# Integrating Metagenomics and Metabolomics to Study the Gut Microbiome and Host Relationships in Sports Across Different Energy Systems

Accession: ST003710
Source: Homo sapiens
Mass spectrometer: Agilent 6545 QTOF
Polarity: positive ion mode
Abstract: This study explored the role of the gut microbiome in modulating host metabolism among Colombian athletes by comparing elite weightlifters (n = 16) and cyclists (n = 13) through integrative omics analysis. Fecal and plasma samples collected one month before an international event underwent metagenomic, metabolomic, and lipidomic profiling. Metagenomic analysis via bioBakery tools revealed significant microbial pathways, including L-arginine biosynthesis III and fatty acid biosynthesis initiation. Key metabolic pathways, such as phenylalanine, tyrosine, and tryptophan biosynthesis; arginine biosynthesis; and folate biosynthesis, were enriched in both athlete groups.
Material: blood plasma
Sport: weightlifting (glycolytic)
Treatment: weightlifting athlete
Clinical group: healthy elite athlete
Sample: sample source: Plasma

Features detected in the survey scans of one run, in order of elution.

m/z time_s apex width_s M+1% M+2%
859.597 1062 1.7e3 12 - -
846.541 1063 3.2e3 19 - -
800.670 1063 3.2e3 122 - -
814.574 1063 2.8e3 28 - -
670.470 1063 2.6e3 6 - -
221.085 1063 2.1e3 8 - -
223.064 1063 2.0e3 5 - -
790.677 1063 1.8e3 7 - -
822.635 1064 8.1e3 27 - -
838.631 1064 6.8e3 174 - -
627.534 1064 2.4e3 13 - -
415.037 1065 7.3e3 12 43 31
825.561 1065 5.0e3 25 - -
872.542 1065 4.6e3 20 - -
341.018 1065 3.4e3 16 - -
824.605 1065 3.4e3 11 60 -
723.506 1065 3.0e3 23 - -
147.066 1065 2.5e3 11 - -
862.632 1065 2.1e3 30 - -
850.666 1065 1.8e3 15 - -
757.619 1066 5.1e3 95 - -
391.284 1066 4.6e3 6 - -
748.580 1066 3.0e3 77 - -
149.058 1066 2.9e3 8 - -
865.519 1066 2.3e3 10 - -
506.107 1066 2.3e3 11 - -
752.519 1066 2.3e3 15 - -
866.518 1066 2.3e3 16 - -
872.607 1066 1.7e3 11 - -
798.599 1067 7.9e3 44 54 -
798.629 1067 6.2e3 22 - -
870.602 1067 5.5e3 20 - -
816.644 1067 3.2e3 47 - -
833.649 1067 3.1e3 19 - -
849.550 1067 2.8e3 30 84 -
776.604 1067 2.3e3 11 - -
749.526 1067 2.1e3 5 - -
844.528 1067 1.9e3 16 - -
802.573 1067 1.7e3 9 - -
720.589 1068 4.0e3 78 - -
728.523 1068 3.1e3 19 - -
777.584 1068 2.3e3 15 - -
790.618 1069 6.6e3 31 - -
820.583 1069 6.3e3 21 - -
764.558 1069 4.4e3 21 - -
824.649 1069 3.4e3 77 - -
817.594 1069 3.3e3 24 - -
740.558 1069 3.3e3 25 - -
706.584 1069 2.9e3 50 - -
726.553 1069 2.9e3 11 - -
765.548 1069 2.6e3 22 - -
659.483 1069 2.5e3 6 112 -
854.703 1069 1.9e3 10 - -
59.050 1070 7.1e3 25 - -
747.574 1070 5.7e3 100 - -
773.641 1070 4.1e3 15 - -
253.253 1070 4.0e3 9 - -
733.611 1070 3.0e3 31 - -
185.078 1070 2.9e3 29 - -
848.649 1070 2.8e3 50 - -
719.581 1070 2.4e3 10 - -
135.117 1070 2.0e3 12 - -
769.705 1070 2.0e3 9 - -
801.681 1070 1.9e3 24 - -
312.327 1071 6.0e3 7 - -
826.555 1071 3.1e3 20 - -
748.608 1071 2.7e3 25 - -
923.494 1071 2.5e3 25 86 -
840.634 1071 2.1e3 18 - -
830.615 1071 1.8e3 8 - -
89.060 1072 3.9e3 10 - -
263.237 1072 3.3e3 12 - -
755.606 1072 2.9e3 6 - -
446.122 1072 2.7e3 5 - -
177.112 1072 2.5e3 30 - -
826.585 1072 2.4e3 10 - -
928.482 1072 2.3e3 15 - -
878.490 1072 1.8e3 4 - -
637.469 1073 5.7e3 8 82 -
799.032 1073 3.8e3 15 144 -
299.258 1073 2.8e3 7 - -
485.358 1073 2.0e3 29 - -
371.101 1073 1.7e3 5 - -
702.214 1074 5.4e3 6 54 50
59.931 1074 5.3e3 23 - -
445.120 1074 5.2e3 9 - -
888.519 1074 5.0e3 17 76 67
90.934 1074 3.0e3 13 - -
812.034 1074 2.7e3 18 - -
766.686 1074 2.3e3 8 - -
79.939 1074 2.0e3 24 - -
233.174 1074 2.0e3 6 - -
952.483 1074 1.9e3 16 - -
772.681 1075 2.7e3 7 - -
1036.441 1075 2.2e3 8 - -
800.621 1075 2.2e3 13 - -
653.429 1075 2.1e3 9 - -
699.545 1075 2.1e3 12 - -
121.101 1075 2.0e3 22 - -
100.976 1075 2.0e3 23 - -
101.960 1075 1.9e3 19 - -
875.500 1075 1.8e3 9 - -
84.946 1076 7.5e3 15 - -
250.863 1076 7.0e3 12 - -
1010.427 1076 2.5e3 9 - -
215.890 1076 1.8e3 22 - -
886.502 1077 7.5e3 18 62 -
797.591 1077 6.1e3 10 - -
252.858 1077 5.7e3 12 - -
811.030 1077 3.0e3 13 - -
1032.425 1077 3.0e3 9 - -
1034.425 1077 2.6e3 11 - -
73.930 1077 2.4e3 9 - -
151.871 1077 2.3e3 14 - -
526.330 1077 2.0e3 19 - -
874.500 1077 2.0e3 17 - -
279.094 1077 1.9e3 16 - -
776.578 1077 1.8e3 11 - -
703.652 1077 1.7e3 11 - -
149.060 1077 1.5e3 28 - -
615.456 1078 8.3e3 8 58 -
885.500 1078 7.7e3 17 - -
149.876 1078 3.1e3 13 - -
337.167 1078 2.7e3 17 - -
62.929 1078 2.5e3 18 - -
575.504 1078 2.0e3 24 - -
863.506 1079 3.1e3 19 - -
780.653 1079 2.4e3 8 - -
504.346 1079 2.0e3 23 - -
150.863 1079 1.8e3 9 - -
166.878 1079 1.8e3 7 - -
585.375 1079 1.7e3 16 - -
904.517 1079 1.7e3 8 - -
86.941 1080 2.9e3 23 - -
502.331 1080 2.9e3 16 - -
735.574 1080 2.4e3 11 - -
254.855 1080 2.4e3 6 - -
147.860 1080 1.7e3 6 - -
339.164 1080 1.6e3 15 - -
878.487 1080 1.6e3 12 - -
816.636 1080 1.5e3 9 - -
175.134 1080 1.5e3 4 - -
115.964 1081 3.8e3 28 - -
93.956 1081 3.4e3 23 - -
361.168 1081 2.7e3 15 - -
117.091 1081 2.6e3 26 - -
813.546 1081 2.6e3 22 - -
746.653 1081 2.2e3 7 - -
799.629 1081 1.8e3 6 - -
87.937 1082 5.7e3 21 - -
74.938 1082 3.6e3 26 - -
506.361 1082 2.8e3 19 - -
91.940 1082 2.8e3 19 - -
579.499 1082 2.6e3 15 - -
868.514 1082 2.0e3 19 76 -
779.536 1082 1.9e3 8 - -
103.956 1082 1.8e3 9 - -
900.499 1082 1.6e3 17 - -
340.350 1082 1.6e3 18 - -
593.443 1083 7.8e3 10 62 -
98.982 1083 6.4e3 22 - -
864.493 1083 3.8e3 25 - -
148.868 1083 2.0e3 9 - -
897.456 1083 1.6e3 6 - -
747.573 1084 2.8e3 7 - -
924.499 1084 2.4e3 8 - -
866.499 1084 2.3e3 21 - -
118.967 1085 4.3e3 30 - -
96.938 1085 3.6e3 26 - -
859.499 1085 2.3e3 22 - -
114.956 1085 2.2e3 22 - -
185.077 1085 1.2e3 11 - -
102.955 1086 4.9e3 26 - -
75.955 1086 2.7e3 13 - -
820.584 1086 1.7e3 5 - -
135.117 1087 2.1e3 22 - -
902.482 1087 1.5e3 12 - -
64.928 1087 1.3e3 11 - -
874.467 1087 1.3e3 12 - -
879.492 1087 1.2e3 5 - -
352.341 1087 1.1e3 11 - -
850.548 1088 2.1e3 11 59 -
840.486 1088 1.9e3 20 - -
117.958 1088 1.4e3 18 - -
925.498 1088 1.4e3 10 - -
133.930 1088 1.1e3 17 - -
661.530 1089 3.0e3 13 51 -
68.983 1089 2.5e3 14 - -
890.515 1089 1.7e3 9 - -
629.380 1089 1.6e3 19 - -
852.466 1089 1.4e3 8 - -
369.388 1089 1.4e3 16 - -
571.430 1090 4.5e3 14 - -
865.491 1090 2.8e3 16 - -
67.998 1090 1.7e3 21 - -
520.436 1090 1.6e3 8 - -
876.468 1090 1.2e3 13 - -
850.470 1090 1.1e3 7 - -
224.128 1091 3.7e3 31 - -
80.940 1091 3.4e3 31 - -
99.935 1091 1.8e3 22 - -
132.102 1091 1.7e3 20 - -
139.987 1091 1.6e3 9 - -
841.491 1091 1.4e3 14 - -
802.044 1091 1.4e3 6 - -
877.480 1091 1.1e3 10 - -
75.936 1092 2.2e3 21 - -
76.943 1092 2.1e3 34 - -
119.087 1092 2.0e3 17 - -
279.094 1092 1.5e3 15 - -
243.885 1092 1.2e3 12 - -
619.492 1093 3.9e3 10 44 -
281.248 1093 2.6e3 12 - -
571.930 1093 2.5e3 14 59 -
83.930 1093 2.3e3 23 - -
77.039 1093 2.0e3 21 - -
117.945 1093 1.2e3 26 - -
617.475 1093 1.2e3 8 - -
410.762 1094 2.1e3 10 - -
137.964 1094 2.0e3 29 - -
92.903 1094 1.5e3 9 - -
413.269 1094 1.3e3 5 - -
101.948 1095 2.7e3 24 - -
156.890 1095 2.4e3 11 - -
184.885 1095 1.9e3 11 - -
810.650 1095 1.8e3 6 - -
635.461 1095 1.3e3 13 - -
343.195 1095 1.3e3 12 - -
258.862 1095 1.1e3 23 - -
98.951 1096 2.1e3 26 - -
141.113 1096 1.5e3 13 - -
83.951 1096 1.4e3 11 - -
398.762 1096 1.2e3 11 - -
121.072 1096 1.1e3 91 - -
84.938 1097 3.5e3 48 - -
549.417 1097 1.5e3 19 - -
107.085 1097 1.4e3 12 - -
899.492 1097 1.2e3 11 - -
90.934 1097 1.2e3 22 - -
85.955 1097 1.2e3 37 - -
71.940 1098 7.3e3 90 - -
68.943 1098 1.4e3 18 - -
284.295 1099 2.4e3 19 - -
568.429 1099 1.4e3 18 - -
883.435 1099 1.4e3 12 63 -
200.857 1099 1.4e3 11 - -
107.049 1100 3.3e3 21 - -
907.437 1100 1.7e3 15 60 94
75.954 1100 1.6e3 10 - -
866.510 1100 1.3e3 6 - -
319.195 1100 1.3e3 15 - -
222.113 1101 1.4e3 24 - -
111.117 1101 1.2e3 5 - -
99.925 1103 3.4e3 25 - -
101.940 1103 2.8e3 30 - -
102.947 1103 2.5e3 14 - -
870.546 1103 1.2e3 17 77 -
140.951 1104 2.9e3 31 - -
67.935 1105 3.6e3 22 - -
346.009 1105 2.7e3 18 - -
243.006 1105 2.0e3 18 - -
302.019 1106 7.4e3 14 16 -
599.506 1106 1.5e3 7 - -
787.663 1106 1.5e3 6 - -
189.865 1106 1.3e3 32 - -
122.054 1106 1.2e3 33 - -
117.935 1107 5.9e3 38 - -
112.100 1107 3.5e3 13 - -
71.953 1107 1.2e3 13 - -
157.005 1107 1.2e3 12 - -
899.500 1108 1.4e3 19 - -
165.054 1108 1.2e3 15 - -
117.958 1108 1.2e3 29 - -
396.965 1109 1.2e3 11 - -
88.942 1112 1.2e3 12 - -
400.935 1113 1.6e3 16 - -
75.954 1115 1.3e3 11 - -
202.873 1117 1.1e3 30 - -
131.974 1121 1.2e3 21 - -
72.954 1123 7.3e3 3 - -
219.899 1123 1.2e3 8 - -
80.993 1126 1.6e3 19 - -
108.914 1127 1.1e3 21 - -
213.890 1129 1.2e3 9 - -
512.822 1131 1.3e3 5 - -
99.976 1132 2.1e3 13 - -
307.799 1132 1.7e3 25 - -
525.714 1133 1.8e3 27 - -
379.784 1134 2.2e3 27 - -
324.803 1134 1.2e3 21 - -
365.790 1135 1.3e3 45 - -
100.932 1136 2.8e3 20 - -
454.786 1136 2.6e3 39 47 -
406.792 1136 2.1e3 11 - -
195.875 1136 1.5e3 23 - -
408.787 1137 8.1e3 40 18 -
99.958 1137 5.9e3 14 - -
424.831 1137 2.5e3 29 - -
85.929 1137 1.3e3 13 - -
320.791 1137 1.2e3 22 - -
451.789 1138 3.4e3 36 - -
316.796 1138 2.1e3 41 - -
89.950 1138 1.9e3 87 - -
131.974 1138 1.7e3 9 - -
296.806 1138 1.5e3 19 - -
318.809 1138 1.4e3 8 - -
318.792 1140 7.6e3 61 - -
471.795 1140 1.5e3 36 - -
597.642 1141 1.3e3 13 - -
196.883 1142 3.1e3 7 - -
113.974 1142 1.4e3 16 - -
159.874 1142 1.2e3 11 - -
480.716 1143 2.2e3 35 27 -
364.791 1143 1.5e3 23 - -
74.953 1143 2.4e3 27 - -
105.945 1144 2.3e3 33 - -
262.857 1145 1.7e3 22 - -
86.945 1145 1.7e3 6 - -
671.644 1145 1.6e3 29 - -
98.951 1146 2.2e3 21 - -
70.950 1147 1.7e3 51 - -
379.834 1147 1.5e3 12 - -
91.948 1148 2.1e3 30 - -
74.945 1148 2.0e3 26 - -
102.013 1148 1.5e3 19 - -
235.870 1149 3.5e3 64 - -
201.866 1150 1.2e3 9 - -
96.961 1151 2.3e3 27 - -
67.998 1152 1.2e3 6 - -
75.973 1153 1.7e3 42 - -
97.969 1154 1.2e3 45 - -
83.940 1155 1.5e3 51 - -
107.950 1156 2.5e3 53 - -
89.959 1156 1.6e3 79 - -
379.834 1156 1.3e3 26 - -
284.807 1156 1.1e3 47 - -
130.966 1157 3.5e3 73 - -
114.967 1157 1.6e3 22 - -
294.791 1157 1.3e3 16 - -
88.982 1157 1.3e3 40 - -
230.889 1158 1.2e3 35 - -
106.955 1159 1.4e3 9 - -
56.943 1160 4.7e3 40 - -
178.872 1160 4.0e3 32 - -
69.934 1160 2.6e3 53 - -
89.966 1160 1.2e3 20 - -
53.939 1161 2.0e3 16 - -
361.794 1161 1.9e3 23 - -
319.795 1161 1.5e3 29 - -
496.710 1162 1.2e3 10 - -
86.937 1163 2.8e3 45 - -
160.862 1163 1.5e3 23 - -
55.949 1163 1.5e3 81 - -
190.899 1163 1.1e3 55 - -
161.870 1164 5.8e3 29 - -
103.940 1164 2.5e3 36 - -
180.888 1164 2.0e3 22 - -
170.867 1164 1.3e3 25 - -
118.943 1165 4.6e3 85 - -
206.917 1165 3.1e3 36 - -
113.984 1165 1.6e3 63 - -
105.963 1165 1.4e3 70 - -
510.721 1165 1.2e3 24 - -
166.921 1165 1.2e3 8 - -
208.883 1166 4.3e3 28 - -
177.865 1166 4.2e3 58 - -
197.891 1166 2.1e3 30 - -
312.802 1166 2.0e3 27 - -
190.886 1166 1.9e3 10 - -
178.922 1166 1.8e3 40 - -
507.724 1166 1.4e3 20 - -
435.719 1166 1.4e3 20 - -
117.958 1166 1.3e3 27 - -
159.874 1166 1.2e3 10 - -
246.892 1166 1.1e3 25 - -
144.867 1167 2.4e3 50 - -
113.975 1167 2.0e3 23 - -
74.944 1167 1.8e3 18 - -
202.872 1167 1.6e3 29 - -
236.877 1167 1.4e3 22 - -
172.875 1167 1.4e3 25 - -
205.860 1167 1.3e3 48 - -
613.638 1167 1.2e3 30 37 -
179.880 1168 7.0e3 40 - -
90.966 1168 5.8e3 29 - -
162.877 1168 4.5e3 50 - -
112.956 1168 3.1e3 19 - -
217.860 1168 2.4e3 19 - -
87.944 1168 2.2e3 28 - -
104.947 1168 1.7e3 6 - -
159.854 1168 1.2e3 12 - -
88.952 1169 8.1e3 35 - -
218.867 1169 6.7e3 32 - -
143.859 1169 2.7e3 11 - -
74.936 1169 2.0e3 21 - -
568.640 1169 1.5e3 22 - -
141.958 1169 1.3e3 30 - -
97.953 1170 7.3e3 59 - -
509.719 1170 4.5e3 23 - -
188.877 1170 2.4e3 23 - -
